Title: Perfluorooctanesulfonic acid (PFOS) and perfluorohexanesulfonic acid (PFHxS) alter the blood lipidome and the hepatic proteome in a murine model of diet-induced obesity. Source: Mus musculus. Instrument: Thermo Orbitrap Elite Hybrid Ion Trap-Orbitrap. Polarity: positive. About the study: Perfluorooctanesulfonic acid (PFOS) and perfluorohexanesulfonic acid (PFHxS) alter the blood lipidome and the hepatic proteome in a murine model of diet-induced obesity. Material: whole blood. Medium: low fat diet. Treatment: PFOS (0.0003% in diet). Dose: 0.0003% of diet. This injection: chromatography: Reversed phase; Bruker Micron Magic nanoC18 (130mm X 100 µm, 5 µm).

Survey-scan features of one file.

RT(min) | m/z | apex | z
2.08 | 982.255 | 8.2e5 | -
2.08 | 696.437 | 7.2e5 | -
2.08 | 637.145 | 7.0e5 | -
2.08 | 609.388 | 6.5e5 | -
2.08 | 732.553 | 6.4e5 | -
2.08 | 915.211 | 6.1e5 | -
2.08 | 517.305 | 5.6e5 | -
2.13 | 653.335 | 5.4e6 | 1
2.13 | 697.361 | 3.9e6 | 1
2.13 | 736.432 | 2.7e6 | 1
2.13 | 785.413 | 1.4e6 | -
2.13 | 667.176 | 1.1e6 | 1
2.13 | 852.229 | 8.1e5 | -
2.13 | 864.266 | 6.8e5 | -
2.13 | 539.602 | 6.4e5 | -
2.13 | 1003.282 | 6.2e5 | -
2.13 | 576.345 | 6.1e5 | -
2.17 | 565.283 | 7.6e6 | -
2.17 | 547.118 | 6.1e6 | 2
2.17 | 621.136 | 5.5e6 | 2
2.17 | 560.328 | 4.1e6 | 1
2.17 | 658.146 | 3.3e6 | 2
2.17 | 584.127 | 2.9e6 | 2
2.17 | 695.656 | 2.3e6 | 2
2.17 | 857.185 | 2.3e6 | 1
2.17 | 564.359 | 2.2e6 | 1
2.17 | 743.957 | 2.0e6 | 2
2.17 | 675.440 | 2.0e6 | 2
2.17 | 719.466 | 1.9e6 | 2
2.17 | 697.453 | 1.8e6 | 2
2.17 | 741.479 | 1.6e6 | 2
2.17 | 765.969 | 1.6e6 | 2
2.17 | 644.913 | 1.6e6 | 2
2.17 | 633.891 | 1.4e6 | 2
2.17 | 658.413 | 1.4e6 | 2
2.17 | 680.395 | 1.4e6 | 2
2.17 | 653.427 | 1.3e6 | 2
2.17 | 622.900 | 1.3e6 | 2
2.17 | 787.982 | 1.2e6 | 2
2.17 | 702.408 | 1.2e6 | 2
2.17 | 658.382 | 1.1e6 | 2
2.17 | 724.421 | 1.1e6 | 2
2.17 | 501.104 | 1.1e6 | 2
2.17 | 809.996 | 1.0e6 | 2
2.17 | 611.878 | 1.0e6 | -
2.17 | 700.234 | 9.9e5 | 1
2.17 | 746.435 | 9.9e5 | 2
2.17 | 511.607 | 9.8e5 | -
2.17 | 669.405 | 9.8e5 | 2
2.17 | 677.385 | 9.2e5 | -
2.17 | 672.409 | 8.7e5 | -
2.17 | 549.615 | 8.5e5 | -
2.17 | 829.440 | 7.1e5 | -
2.17 | 606.871 | 6.4e5 | -
2.17 | 694.424 | 6.4e5 | -
2.17 | 625.378 | 6.3e5 | -
2.17 | 554.332 | 6.0e5 | -
2.17 | 540.331 | 5.9e5 | -
2.17 | 523.304 | 5.6e5 | -
2.17 | 539.102 | 5.5e5 | -
2.17 | 506.103 | 5.2e5 | -
2.22 | 692.406 | 4.0e6 | 1
2.22 | 699.931 | 2.5e6 | 2
2.22 | 677.917 | 2.3e6 | 2
2.22 | 688.940 | 2.3e6 | 2
2.22 | 516.301 | 2.3e6 | -
2.22 | 721.943 | 2.2e6 | 2
2.22 | 655.904 | 2.0e6 | 2
2.22 | 391.065 | 1.9e6 | 2
2.22 | 710.952 | 1.9e6 | 2
2.22 | 666.926 | 1.8e6 | 2
2.22 | 732.966 | 1.7e6 | 2
2.22 | 473.099 | 1.7e6 | 2
2.22 | 608.385 | 1.7e6 | -
2.22 | 520.333 | 1.7e6 | -
2.22 | 680.426 | 1.6e6 | 2
2.22 | 763.492 | 1.4e6 | 2
2.22 | 754.979 | 1.4e6 | 2
2.22 | 702.439 | 1.3e6 | 2
2.22 | 597.856 | 1.2e6 | 2
2.22 | 619.869 | 1.2e6 | 2
2.22 | 636.400 | 1.2e6 | 2
2.22 | 614.387 | 1.1e6 | -
2.22 | 724.452 | 1.1e6 | 2
2.22 | 713.430 | 1.0e6 | -
2.22 | 636.369 | 1.0e6 | -
2.22 | 650.397 | 9.3e5 | -
2.22 | 647.391 | 9.2e5 | -
2.22 | 699.398 | 9.1e5 | 2
2.22 | 592.374 | 8.9e5 | -
2.22 | 776.992 | 8.9e5 | 2
2.22 | 631.414 | 8.6e5 | 2
2.22 | 746.465 | 8.5e5 | -
2.22 | 609.401 | 8.4e5 | -
2.22 | 562.343 | 8.2e5 | -
2.22 | 586.303 | 8.2e5 | -
2.22 | 472.275 | 8.0e5 | -
2.22 | 691.418 | 7.9e5 | -
2.22 | 721.411 | 7.9e5 | -
2.22 | 768.447 | 7.6e5 | -
2.22 | 663.895 | 7.5e5 | -
2.22 | 706.190 | 5.7e5 | -
2.26 | 510.108 | 2.6e6 | 2
2.26 | 436.089 | 2.1e6 | 2
2.26 | 575.843 | 1.2e6 | -
2.26 | 589.343 | 1.2e6 | -
2.26 | 785.505 | 8.5e5 | 2
2.26 | 542.808 | 8.3e5 | -
2.26 | 600.887 | 7.9e5 | -
2.26 | 564.290 | 7.3e5 | -
2.26 | 649.115 | 7.2e5 | -
2.26 | 660.644 | 7.1e5 | -
2.26 | 531.817 | 6.8e5 | -
2.31 | 559.131 | 1.4e8 | 1
2.31 | 554.176 | 2.0e7 | 1
2.31 | 537.150 | 3.1e6 | 1
2.31 | 373.098 | 3.1e6 | -
2.31 | 563.124 | 2.7e6 | 1
2.31 | 568.191 | 1.8e6 | 1
2.31 | 543.301 | 1.6e6 | -
2.31 | 587.327 | 1.5e6 | -
2.31 | 641.882 | 1.2e6 | 2
2.31 | 501.078 | 1.0e6 | -
2.31 | 631.352 | 9.6e5 | -
2.31 | 553.830 | 8.2e5 | -
2.31 | 655.383 | 6.0e5 | -
2.31 | 427.059 | 5.6e5 | -
2.31 | 675.378 | 5.1e5 | -
2.31 | 545.819 | 4.6e5 | -
2.36 | 575.096 | 7.9e6 | 1
2.36 | 621.102 | 1.8e6 | 1
2.36 | 542.277 | 4.2e5 | -
2.61 | 415.253 | 9.8e4 | -
2.61 | 382.188 | 7.8e4 | -
2.61 | 404.233 | 7.0e4 | -
2.61 | 382.220 | 6.9e4 | -
2.61 | 415.224 | 6.4e4 | -
2.61 | 426.246 | 6.3e4 | -
2.61 | 434.208 | 5.9e4 | -
2.61 | 456.252 | 5.8e4 | -
2.61 | 371.197 | 5.3e4 | -
2.68 | 411.222 | 1.5e5 | -
2.68 | 389.178 | 1.4e5 | -
2.68 | 371.227 | 7.3e4 | -
2.82 | 365.105 | 7.5e4 | 1
2.89 | 467.102 | 9.9e4 | 1
2.89 | 393.083 | 5.2e4 | -
3.12 | 1072.306 | 5.9e4 | 1
10.49 | 519.139 | 8.9e4 | -
10.49 | 447.117 | 5.2e4 | -
11.55 | 446.120 | 8.6e4 | -
11.93 | 462.147 | 5.2e4 | -
17.16 | 389.178 | 6.9e4 | 1
18.30 | 433.204 | 4.7e5 | 1
18.30 | 411.223 | 1.0e5 | 1
18.50 | 393.210 | 1.3e5 | 1
18.50 | 388.254 | 5.6e4 | 1
18.50 | 371.227 | 5.3e4 | 1
19.24 | 472.275 | 1.2e5 | 1
19.29 | 477.231 | 4.9e5 | 1
19.29 | 455.249 | 1.7e5 | 1
19.41 | 437.236 | 2.8e5 | 1
19.41 | 432.280 | 1.5e5 | 1
19.41 | 415.254 | 1.0e5 | 1
19.89 | 477.231 | 1.1e5 | 1
20.11 | 521.257 | 1.2e6 | 1
20.11 | 516.302 | 4.9e5 | 1
20.11 | 499.275 | 4.4e5 | 1
20.17 | 481.262 | 2.8e5 | 1
20.17 | 476.307 | 2.0e5 | 1
20.17 | 459.280 | 1.2e5 | 1
20.66 | 516.302 | 6.8e4 | 1
20.73 | 521.257 | 1.7e5 | 1
20.73 | 499.275 | 7.1e4 | 1
20.81 | 565.283 | 1.7e6 | 1
20.81 | 560.328 | 1.1e6 | 1
20.81 | 543.301 | 8.7e5 | 1
20.92 | 520.333 | 4.2e5 | 1
20.92 | 525.288 | 4.1e5 | 1
20.92 | 503.306 | 2.1e5 | 1
21.42 | 609.309 | 1.6e6 | 1
21.42 | 604.355 | 1.6e6 | 1
21.42 | 587.328 | 1.1e6 | 1
21.42 | 565.283 | 2.1e5 | 1
21.42 | 543.301 | 1.3e5 | 1
21.42 | 560.328 | 1.1e5 | 1
21.57 | 564.359 | 6.4e5 | 1
21.57 | 569.314 | 4.6e5 | 1
21.57 | 547.332 | 3.1e5 | 1
21.76 | 536.165 | 1.1e5 | 1
21.83 | 610.184 | 5.2e4 | 1
22.01 | 648.381 | 1.5e6 | 1
22.01 | 653.335 | 1.2e6 | 1
22.01 | 631.354 | 8.8e5 | 1
22.01 | 521.257 | 1.2e5 | 1
22.01 | 477.231 | 6.5e4 | 1
22.01 | 499.275 | 6.2e4 | 1
22.16 | 608.385 | 6.4e5 | 1
22.16 | 613.340 | 3.4e5 | 1
22.16 | 591.359 | 2.6e5 | 1
